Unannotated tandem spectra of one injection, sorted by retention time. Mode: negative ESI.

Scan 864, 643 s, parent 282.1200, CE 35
107.996 = 6
108.894 = 3
110.040 = 5
126.983 = 70
128.018 = 5
136.011 = 4
136.944 = 3
145.052 = 12
154.012 = 58
203.147 = 17
207.159 = 3
220.196 = 25
221.166 = 4
238.200 = 10
246.136 = 27
264.118 = 100
265.154 = 14

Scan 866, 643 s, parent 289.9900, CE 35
154.094 = 100

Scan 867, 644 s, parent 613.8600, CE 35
232.940 = 19
270.986 = 4
301.251 = 11
323.676 = 6
358.115 = 8
365.993 = 4
368.219 = 5
368.936 = 26
382.305 = 6
401.076 = 4
420.484 = 11
422.467 = 7
423.321 = 5
440.325 = 33
451.227 = 4
453.939 = 4
458.105 = 25
468.145 = 28
475.346 = 11
476.563 = 19
477.339 = 100
478.158 = 46
482.208 = 4
497.126 = 6
498.202 = 7
515.367 = 8
516.438 = 4
522.860 = 4
529.196 = 9
567.309 = 15
568.396 = 5
570.227 = 4
577.432 = 5
595.319 = 49
596.156 = 39
597.142 = 4

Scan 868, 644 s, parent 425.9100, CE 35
128.118 = 2
188.117 = 6
192.203 = 3
192.985 = 2
198.247 = 3
199.228 = 10
216.234 = 5
226.086 = 19
232.858 = 16
241.196 = 2
253.974 = 7
280.196 = 4
286.964 = 6
290.184 = 13
307.228 = 2
321.253 = 3
323.271 = 3
335.159 = 11
337.213 = 26
338.294 = 4
351.327 = 8
355.227 = 15
364.119 = 5
365.053 = 7
380.116 = 3
381.273 = 6
382.233 = 100
408.146 = 16
409.118 = 3

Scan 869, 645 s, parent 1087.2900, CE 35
621.286 = 13
830.551 = 15
832.682 = 32
883.587 = 12
940.707 = 36
948.533 = 67
950.934 = 100
951.936 = 86
1027.194 = 40

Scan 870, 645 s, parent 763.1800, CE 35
380.312 = 6
422.925 = 6
444.969 = 14
482.860 = 4
489.534 = 23
491.210 = 23
498.469 = 7
516.222 = 5
560.655 = 3
562.974 = 3
570.255 = 22
571.545 = 4
587.028 = 6
589.060 = 15
607.080 = 12
608.021 = 79
609.418 = 4
610.785 = 4
624.974 = 8
627.337 = 100
628.222 = 9
635.829 = 11
647.674 = 4
653.570 = 4
663.700 = 7
665.125 = 17
672.883 = 5
679.068 = 21
702.966 = 8
717.032 = 80
719.031 = 20
721.109 = 8
733.018 = 3
744.656 = 14
745.422 = 9
746.117 = 9

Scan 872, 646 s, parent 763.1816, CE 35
233.013 = 6
308.871 = 6
404.307 = 4
410.277 = 13
442.070 = 5
444.942 = 10
496.089 = 6
517.914 = 14
533.210 = 6
542.393 = 26
545.993 = 9
570.063 = 14
572.621 = 22
587.907 = 17
607.814 = 100
625.484 = 25
626.800 = 91
627.467 = 65
652.786 = 7
664.907 = 9
679.926 = 5
717.784 = 11
732.313 = 23
744.526 = 9
745.740 = 32
746.470 = 4
747.108 = 5

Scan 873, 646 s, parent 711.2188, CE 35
273.976 = 6
340.200 = 8
368.714 = 7
370.847 = 6
389.396 = 8
406.870 = 34
408.320 = 12
408.981 = 7
426.268 = 8
427.359 = 7
455.946 = 8
465.236 = 26
470.300 = 10
484.761 = 11
518.154 = 6
529.409 = 7
545.424 = 8
555.091 = 7
555.927 = 39
564.467 = 8
573.083 = 11
574.427 = 44
575.337 = 37
576.065 = 10
604.975 = 9
612.591 = 79
613.384 = 22
626.204 = 8
649.360 = 16
664.527 = 19
665.168 = 100
675.962 = 19
676.575 = 47
692.625 = 42
693.373 = 45
694.262 = 7

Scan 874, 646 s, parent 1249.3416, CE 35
605.156 = 5
827.261 = 52
832.558 = 70
851.071 = 37
869.261 = 36
1031.517 = 46
1037.343 = 9
1075.387 = 100
1086.717 = 20
1111.277 = 18
1112.873 = 98
1189.128 = 85
1195.958 = 53
1202.973 = 36
1230.155 = 19

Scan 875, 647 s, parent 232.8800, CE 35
78.947 = 3
187.976 = 3
202.142 = 100
203.061 = 9
214.126 = 8

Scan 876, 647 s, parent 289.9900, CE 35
154.033 = 100

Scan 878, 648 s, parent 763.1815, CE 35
232.834 = 10
505.305 = 11
589.324 = 81
590.130 = 22
591.130 = 23
601.636 = 13
608.567 = 20
624.537 = 18
626.671 = 29
627.819 = 68
684.210 = 27
703.103 = 11
718.965 = 85
721.066 = 70
732.504 = 23
744.950 = 100

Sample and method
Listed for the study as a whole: food metagenome, blank sample
Acquired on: LTQ-FT (Thermo Fisher Scientific)
Sample: organism: food metagenome; food: Natto
Study: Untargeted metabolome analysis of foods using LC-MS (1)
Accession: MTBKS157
